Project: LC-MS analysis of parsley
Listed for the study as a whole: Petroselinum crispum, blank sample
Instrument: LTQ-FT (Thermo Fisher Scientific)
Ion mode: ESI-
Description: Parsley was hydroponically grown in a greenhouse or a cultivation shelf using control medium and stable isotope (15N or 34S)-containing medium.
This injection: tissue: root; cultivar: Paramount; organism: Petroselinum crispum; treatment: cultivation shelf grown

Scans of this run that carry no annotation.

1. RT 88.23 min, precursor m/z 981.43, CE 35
strong (>30%): 361.30 481.08 679.64 739.36 911.86 962.91
medium (5-30%): 346.09 351.27 395.21 403.38 414.94 429.17 463.48 482.69 491.45 535.56 611.48 613.73 661.25 686.83 689.37 695.40 722.65 779.76 814.29 819.24 827.68 832.38 842.75 870.83 875.50 892.98 918.37 945.02 963.73 964.58

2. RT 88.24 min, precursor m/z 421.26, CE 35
strong (>30%): 209.03 325.38 339.29 357.35 375.14 377.31 403.23
medium (5-30%): 171.10 179.15 197.33 211.04 263.24 267.20 291.19 321.38 337.43 341.35 353.03 359.43 385.34 393.30 404.20
weak (<5%): 151.00 186.96 255.49 278.02 308.30 335.40 389.21

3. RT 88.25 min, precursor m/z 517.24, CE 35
strong (>30%): 227.89 319.33 357.53 419.54 429.48 432.63 461.39 463.38 471.39 473.32 482.52 490.25 498.35 499.43
medium (5-30%): 162.82 217.15 277.34 282.62 291.16 303.29 335.18 389.70 395.15 397.27 422.21 427.30 437.27 448.11 449.28 454.46 457.54 462.19 481.90 497.21

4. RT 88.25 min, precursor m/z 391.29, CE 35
strong (>30%): 345.31 373.27
medium (5-30%): 299.25 327.44 337.29 346.96 375.33

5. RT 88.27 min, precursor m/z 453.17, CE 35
strong (>30%): 407.34
medium (5-30%): 175.03 355.33 399.10 435.19

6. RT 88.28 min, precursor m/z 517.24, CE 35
strong (>30%): 463.28 473.28 480.63 481.24 499.27
medium (5-30%): 183.01 187.22 263.92 303.36 321.20 335.17 365.26 373.44 395.37 398.15 411.46 419.14 425.34 428.84 449.18 457.82 463.91 474.31 485.34 489.01 498.13

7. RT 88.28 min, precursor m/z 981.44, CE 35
strong (>30%): 377.22 403.26 425.50 447.20 481.12 489.37 522.57 610.32 645.31 679.24 705.42 723.36 739.41 814.65 818.53 834.79 937.37 962.71
medium (5-30%): 344.34 352.10 359.36 463.05 485.49 516.26 537.34 574.68 601.22 667.46 688.89 724.48 789.26 843.57 897.28 928.54 936.25 964.20

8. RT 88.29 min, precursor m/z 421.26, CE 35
strong (>30%): 209.14 357.36 377.37 403.15
medium (5-30%): 165.15 171.10 179.09 197.13 211.12 294.17 311.26 325.42 339.14 353.27 359.24 375.09 403.98
weak (<5%): 181.04 278.17 358.32 387.27

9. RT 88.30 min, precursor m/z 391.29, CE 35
strong (>30%): 345.26 373.39
medium (5-30%): 299.40 327.43 347.27 374.38
weak (<5%): 372.50

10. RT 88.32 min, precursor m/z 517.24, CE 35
strong (>30%): 443.32 454.37 463.51 473.54 499.22
medium (5-30%): 186.96 213.19 267.16 313.39 317.47 340.36 343.29 353.17 359.39 376.95 383.02 390.15 429.44 435.22 456.92 460.43 465.15 471.38 480.95 482.52 484.20 495.53 500.68 502.64 512.52
weak (<5%): 199.07 225.07 231.00 497.89

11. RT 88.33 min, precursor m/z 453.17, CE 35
strong (>30%): 407.43
medium (5-30%): 175.06 355.30 435.23
weak (<5%): 399.15

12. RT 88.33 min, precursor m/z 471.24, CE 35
strong (>30%): 261.23 305.29 409.45 425.17 426.42 427.40 452.87 453.58
medium (5-30%): 169.21 175.11 203.05 217.13 225.22 237.22 263.03 279.09 285.31 298.72 329.36 339.42 373.20 375.12 381.45 389.27 403.32 408.36 416.81 435.15 439.40 454.45 455.34 456.28 457.47
weak (<5%): 273.16 365.44 397.36

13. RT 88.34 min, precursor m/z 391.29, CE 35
strong (>30%): 345.20 373.27
medium (5-30%): 299.53 327.44 329.11 337.34 371.49 374.45
weak (<5%): 315.32

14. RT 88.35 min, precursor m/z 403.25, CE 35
strong (>30%): 339.33 356.99 385.30 387.45
medium (5-30%): 290.16 321.25 323.27 341.55 342.28 346.99 359.40 360.08 367.14 384.68
weak (<5%): 164.07 228.87 331.35

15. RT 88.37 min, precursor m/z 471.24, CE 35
strong (>30%): 217.22 305.10 373.30 409.37 425.00 427.28 435.25 452.38 453.39
medium (5-30%): 141.14 165.21 219.30 224.99 233.28 237.29 243.22 245.12 261.08 268.98 273.33 279.40 285.19 287.23 311.30 342.27 351.20 355.40 371.54 383.52 386.97 407.40 413.17 415.48 426.41 443.35 455.17

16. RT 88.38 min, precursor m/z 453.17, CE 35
strong (>30%): 407.37
medium (5-30%): 175.01 435.04
weak (<5%): 355.33

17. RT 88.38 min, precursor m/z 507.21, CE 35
strong (>30%): 463.35 489.37
medium (5-30%): 167.87 175.35 195.84 196.86 217.15 225.33 232.89 237.26 243.26 248.04 249.19 261.25 284.92 291.06 303.18 309.58 341.32 354.53 361.43 378.80 379.41 398.90 411.29 421.97 444.50 460.40 470.43 471.31 475.27 476.60 488.58 492.23 499.39 507.21

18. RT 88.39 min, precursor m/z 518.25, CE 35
strong (>30%): 475.50 499.80 500.65 501.61
medium (5-30%): 221.05 228.43 265.18 279.33 332.49 352.04 412.40 430.00 432.24 444.22 446.21 453.69 472.14 474.30 482.28 495.34 503.63 513.20
weak (<5%): 401.16 447.32

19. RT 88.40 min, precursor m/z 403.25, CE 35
strong (>30%): 339.12 357.05 359.17 385.37 387.45
medium (5-30%): 151.15 154.98 172.90 207.44 251.33 273.50 305.21 306.51 311.50 315.19 323.09 325.23 360.20 365.23 367.42 375.46
weak (<5%): 166.07 319.17 341.07

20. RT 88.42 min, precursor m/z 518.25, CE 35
strong (>30%): 265.01 475.57 500.44 501.64
medium (5-30%): 165.70 177.82 251.85 330.16 347.83 354.53 359.42 409.22 430.12 444.52 449.40 456.64 464.56 473.87 474.49 482.38 483.44 503.47 512.35 514.35
weak (<5%): 228.14 376.21 426.56 454.02 455.99 513.24

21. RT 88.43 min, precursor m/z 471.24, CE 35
strong (>30%): 217.17 261.24 305.16 409.45 426.33 427.38 452.93
medium (5-30%): 165.25 204.14 206.95 219.15 237.15 245.16 273.32 279.40 295.22 311.38 339.29 353.08 355.42 372.22 391.53 415.11 425.03 428.83 434.54 435.60 453.81 456.32 471.63
weak (<5%): 271.10 283.31 287.29 329.20 443.46 454.59

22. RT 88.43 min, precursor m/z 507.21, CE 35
strong (>30%): 461.55 463.39 489.36
medium (5-30%): 195.88 197.08 201.05 203.17 217.28 230.11 240.86 248.19 249.32 281.36 286.21 322.00 331.45 345.32 354.30 359.86 407.40 408.47 409.34 415.37 419.30 421.03 421.69 423.39 436.32 444.09 446.42 460.70 471.44 485.91 491.69 492.46 497.95

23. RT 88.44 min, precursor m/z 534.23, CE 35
strong (>30%): 496.34 497.93 498.59 516.60 517.28
medium (5-30%): 176.19 188.39 207.24 244.87 271.04 275.08 287.15 353.43 371.53 375.19 379.21 389.30 390.19 398.90 401.82 415.55 425.37 427.25 427.93 439.41 454.46 456.23 463.27 472.19 488.65 490.89 499.19 502.54 507.72 515.45 525.90

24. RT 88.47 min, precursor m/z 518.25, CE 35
strong (>30%): 392.83 472.23 475.24 482.29 500.41 501.45 503.35
medium (5-30%): 245.90 285.84 346.20 359.43 371.28 388.47 399.98 410.18 430.16 438.62 444.48 450.09 474.15 475.89 477.40 488.84 489.99 490.63 491.43 493.40 499.09 499.79 515.74 518.18
weak (<5%): 412.26

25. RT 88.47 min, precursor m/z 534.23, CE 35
strong (>30%): 369.33 496.27 498.40 516.70 517.56
medium (5-30%): 152.92 206.11 212.15 245.03 245.80 279.42 284.94 286.89 311.93 313.35 329.13 334.38 355.93 360.12 370.10 380.06 383.18 392.46 411.39 430.32 443.65 456.98 460.68 472.06 490.41 491.32 499.32 506.01 518.37 525.22 532.05

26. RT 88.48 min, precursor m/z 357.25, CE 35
strong (>30%): 339.30
medium (5-30%): 271.23 283.37 299.18 313.27 323.29 341.29
weak (<5%): 229.21 243.27 273.00 285.37 315.44

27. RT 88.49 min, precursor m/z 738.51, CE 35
strong (>30%): 279.30 280.23
medium (5-30%): 476.51 477.33 535.48 572.08 585.13 592.44 675.63 694.28
weak (<5%): 458.31 693.15

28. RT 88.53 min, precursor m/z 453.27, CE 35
strong (>30%): 407.34
medium (5-30%): 175.00 435.14

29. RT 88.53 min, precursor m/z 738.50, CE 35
strong (>30%): 279.35
medium (5-30%): 476.45 720.44
weak (<5%): 692.00 694.58

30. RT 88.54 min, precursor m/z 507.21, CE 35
strong (>30%): 285.13 460.58 463.32 489.33
medium (5-30%): 196.17 217.37 248.45 261.39 273.39 279.25 281.49 284.26 286.31 295.83 325.16 338.63 353.01 354.43 360.50 371.13 405.48 413.12 417.15 435.23 438.32 439.20 445.57 447.16 451.48 461.50 469.29 471.35 491.23 492.51 503.22 507.34

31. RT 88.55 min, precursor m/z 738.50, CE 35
strong (>30%): 279.22 280.32
medium (5-30%): 341.14 476.43 477.57 490.07 653.20 677.43 719.03
weak (<5%): 335.99 405.65 658.05 681.76

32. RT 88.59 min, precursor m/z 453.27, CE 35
strong (>30%): 407.33
medium (5-30%): 175.06
weak (<5%): 355.20 435.11

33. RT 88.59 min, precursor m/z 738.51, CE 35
strong (>30%): 279.25
medium (5-30%): 458.24 476.24
weak (<5%): 694.22 720.53

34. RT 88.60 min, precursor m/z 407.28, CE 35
strong (>30%): 389.36
medium (5-30%): 343.40

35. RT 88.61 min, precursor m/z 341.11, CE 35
strong (>30%): 179.02 323.31 325.31
medium (5-30%): 113.01 118.96 142.98 161.02 207.22 272.42 296.80 297.43 322.51 324.29
weak (<5%): 318.77

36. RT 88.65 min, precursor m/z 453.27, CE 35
strong (>30%): 407.44
weak (<5%): 435.09

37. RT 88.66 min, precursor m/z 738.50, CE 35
strong (>30%): 279.33
medium (5-30%): 476.47
weak (<5%): 458.23

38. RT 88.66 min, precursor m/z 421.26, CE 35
strong (>30%): 241.16 325.34 339.35 357.14 374.97 377.26 403.34
medium (5-30%): 197.30 201.03 223.24 228.40 267.38 277.30 281.31 302.11 330.96 341.24 349.11 352.83 367.14 370.89 380.08 385.26 406.12
weak (<5%): 184.89 209.00 263.22 305.35 309.45 359.68 378.79

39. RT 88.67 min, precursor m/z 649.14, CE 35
strong (>30%): 605.23 631.54
medium (5-30%): 290.68 291.40 311.49 337.33 365.22 422.60 502.32 513.96 520.65 573.49 575.80 585.34 588.42 589.59 594.24 594.84 598.60 602.53 626.04 627.91 630.23 649.37
weak (<5%): 358.27 407.18 435.23 478.40 506.50 531.00 583.89 623.22

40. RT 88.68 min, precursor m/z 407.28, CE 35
strong (>30%): 389.33
medium (5-30%): 343.28
